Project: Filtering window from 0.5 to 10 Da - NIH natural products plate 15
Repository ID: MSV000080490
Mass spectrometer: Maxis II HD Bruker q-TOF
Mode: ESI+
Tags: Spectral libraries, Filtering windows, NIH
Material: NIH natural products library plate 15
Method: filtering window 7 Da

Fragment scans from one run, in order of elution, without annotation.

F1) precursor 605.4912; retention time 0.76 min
150.9525 74; 152.9479 999; 154.9442 97; 168.9624 49; 170.9586 611; 172.9546 51; 527.4744 122; 545.4893 231; 545.9931 52

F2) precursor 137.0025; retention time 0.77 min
79.0218 287; 97.9941 70; 100.0059 42; 107.0000 152; 109.0112 192; 116.0054 999; 117.0063 112; 118.0165 512; 125.0112 368

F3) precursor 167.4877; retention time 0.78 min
78.0142 109; 79.0222 197; 93.0377 999; 108.0169 310; 109.0146 89; 114.9856 148; 123.9920 842; 124.9900 130; 134.9570 183; 138.0191 400; 144.9884 699; 145.9872 147; 150.9506 145; 153.9911 70

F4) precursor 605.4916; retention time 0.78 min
150.9523 59; 152.9479 999; 153.9499 53; 154.9454 77; 170.9588 627; 171.9603 44; 188.9685 41; 527.4721 102; 545.4900 188

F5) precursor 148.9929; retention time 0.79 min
79.0221 197; 101.0133 135; 106.9990 140; 110.0170 112; 116.0054 999; 117.0039 122; 123.0087 809; 123.9918 590; 124.9898 275; 125.0116 422; 132.0144 282; 134.9233 108; 137.0052 105; 146.0085 313

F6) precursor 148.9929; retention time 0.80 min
79.0221 103; 101.0128 111; 107.0020 158; 116.0055 999; 117.0029 174; 123.0092 670; 123.9920 418; 124.9897 187; 125.0110 408; 132.0153 138; 134.9195 133; 137.0013 97; 145.9870 104; 146.0081 218

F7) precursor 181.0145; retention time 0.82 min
101.0038 981; 103.0001 66; 114.9869 94; 123.9923 381; 140.0110 83; 143.9910 65; 144.9888 999; 145.9866 68; 153.9939 116; 168.9628 60

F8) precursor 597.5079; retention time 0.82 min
58.9588 73; 136.9765 570; 152.9463 238; 154.9846 217; 170.9598 162; 424.4764 121; 507.4973 69; 519.4919 999; 519.9940 205; 520.4996 145; 528.4972 954; 528.9946 189; 540.0019 177; 545.4832 62

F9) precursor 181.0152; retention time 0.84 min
101.0038 999; 102.9991 57; 114.9867 76; 123.9921 325; 140.0112 84; 143.9909 79; 144.9890 937; 145.9885 81; 153.9941 106; 168.9624 60; 178.1240 45

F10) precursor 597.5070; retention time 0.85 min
58.9609 129; 136.9747 469; 152.9490 197; 154.9873 441; 170.9582 168; 424.4803 94; 442.4919 165; 451.4927 87; 480.4841 117; 498.4983 95; 519.4880 999; 519.9950 85; 528.4943 802; 529.0037 230

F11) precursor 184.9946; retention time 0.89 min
105.9807 41; 114.9869 90; 123.9921 348; 124.9907 50; 143.9909 68; 144.9889 999; 145.9872 173; 148.9925 56; 150.9524 42; 153.9948 94; 154.9935 84; 168.9622 66; 176.9706 57

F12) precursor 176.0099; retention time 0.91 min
97.9946 106; 101.0037 373; 107.0000 239; 116.0060 999; 117.0042 101; 125.0110 332; 137.0027 185; 140.0114 59; 146.0081 508; 147.0067 93

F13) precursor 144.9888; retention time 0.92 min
62.0231 61; 95.0079 49; 97.9965 79; 105.9803 84; 107.0007 67; 114.9866 269; 116.0056 620; 116.9092 57; 118.0019 48; 122.9954 128; 123.9924 999; 124.9918 93; 125.0109 208; 134.9202 464

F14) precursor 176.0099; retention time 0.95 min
97.9950 108; 101.0036 423; 107.0002 206; 116.0059 999; 117.0044 101; 125.0114 370; 137.0024 186; 140.0112 58; 146.0079 494; 147.0059 72

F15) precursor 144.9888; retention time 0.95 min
97.9956 64; 105.9814 70; 106.9989 151; 114.9867 267; 115.9806 49; 116.0052 647; 116.9103 68; 117.0043 113; 123.9917 999; 124.9911 109; 125.0134 253; 132.9971 75; 134.9213 393; 143.0369 47

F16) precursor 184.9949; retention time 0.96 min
114.9862 77; 123.9922 358; 124.9902 45; 143.9920 67; 144.9888 999; 145.9868 189; 148.9922 82; 153.9949 103; 154.9937 65; 168.9621 52; 176.9705 59

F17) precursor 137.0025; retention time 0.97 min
79.0214 167; 95.0109 45; 97.9952 111; 106.9997 176; 109.0122 204; 116.0052 999; 116.9665 96; 117.0035 159; 118.0170 229; 123.9909 74; 125.0108 551; 130.0087 45; 132.0030 133; 137.0037 51

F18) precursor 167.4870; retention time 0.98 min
78.0150 66; 79.0230 75; 93.0376 314; 108.0163 82; 123.9921 523; 129.0131 76; 134.9576 92; 138.0173 582; 139.0167 162; 144.9891 999; 145.9856 172; 148.9940 61; 150.9513 113; 153.9944 96

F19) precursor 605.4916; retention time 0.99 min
137.9234 46; 150.9531 89; 152.9482 999; 153.9492 50; 154.9441 65; 168.9624 42; 170.9584 532; 188.9689 44; 527.4770 115; 545.4869 174; 545.9866 47

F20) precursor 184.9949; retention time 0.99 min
105.0370 45; 114.9864 94; 123.9920 350; 124.9914 52; 143.9904 76; 144.9884 999; 145.9868 147; 148.9921 67; 150.9507 41; 153.9935 134; 154.9942 72; 168.9623 69; 176.9695 63

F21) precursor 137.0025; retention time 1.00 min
79.0230 236; 95.0091 63; 97.9946 42; 106.9999 165; 109.0095 100; 116.0060 999; 116.9667 42; 117.0017 64; 118.0169 217; 123.9918 47; 125.0109 387; 126.0121 43; 133.0008 44

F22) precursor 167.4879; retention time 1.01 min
93.0370 373; 108.0187 107; 114.9863 128; 116.0052 95; 123.9922 708; 129.0131 112; 134.9559 86; 138.0191 607; 139.0169 233; 143.9898 106; 144.9886 999; 145.9875 138; 150.9485 92; 153.9962 95

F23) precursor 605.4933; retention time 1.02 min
150.9520 103; 152.9473 999; 153.9494 69; 154.9436 57; 170.9588 617; 172.9530 50; 527.4795 100; 545.4847 188; 545.9956 62; 546.4905 71

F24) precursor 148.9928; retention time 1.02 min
79.0214 110; 101.0142 85; 105.0703 82; 107.0011 161; 116.0066 999; 123.0090 743; 123.9921 445; 124.9903 218; 125.0112 497; 132.0158 189; 133.0657 333; 134.9190 95; 137.0023 100; 146.0068 295

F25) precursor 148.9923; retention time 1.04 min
79.0210 125; 107.0015 258; 110.0181 172; 114.9870 246; 116.0059 999; 117.0027 132; 123.0090 908; 123.9917 868; 124.9907 247; 125.0111 448; 132.0134 276; 133.0677 138; 146.0089 359; 147.0075 112

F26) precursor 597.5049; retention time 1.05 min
58.9612 88; 79.0237 52; 136.9744 459; 137.9796 52; 152.9460 147; 154.9875 288; 395.4844 55; 424.4789 57; 519.4920 999; 520.0048 129; 520.4935 75; 528.4966 637; 529.0042 151; 529.4921 58

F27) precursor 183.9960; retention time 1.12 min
101.0039 67; 102.9991 68; 107.0535 93; 114.9869 97; 123.9922 347; 141.9603 61; 143.9909 56; 144.9889 999; 145.9869 183; 153.9941 123; 154.9944 87; 168.9617 57; 181.0478 47

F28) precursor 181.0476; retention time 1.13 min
101.0038 999; 102.9998 59; 114.9861 45; 123.9919 195; 140.0118 61; 143.9916 44; 144.9889 610; 145.9866 42; 153.9933 53; 178.1239 77

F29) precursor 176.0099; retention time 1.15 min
97.9951 82; 101.0036 469; 107.0007 205; 116.0059 999; 117.0036 94; 125.0117 360; 126.0096 47; 137.0023 158; 146.0078 475; 147.0054 82

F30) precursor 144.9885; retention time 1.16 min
79.0224 61; 101.0037 128; 105.9816 68; 106.9988 52; 114.9869 243; 116.0058 563; 123.9926 999; 124.9914 123; 125.0111 162; 134.9202 98; 137.0058 47; 144.9868 75
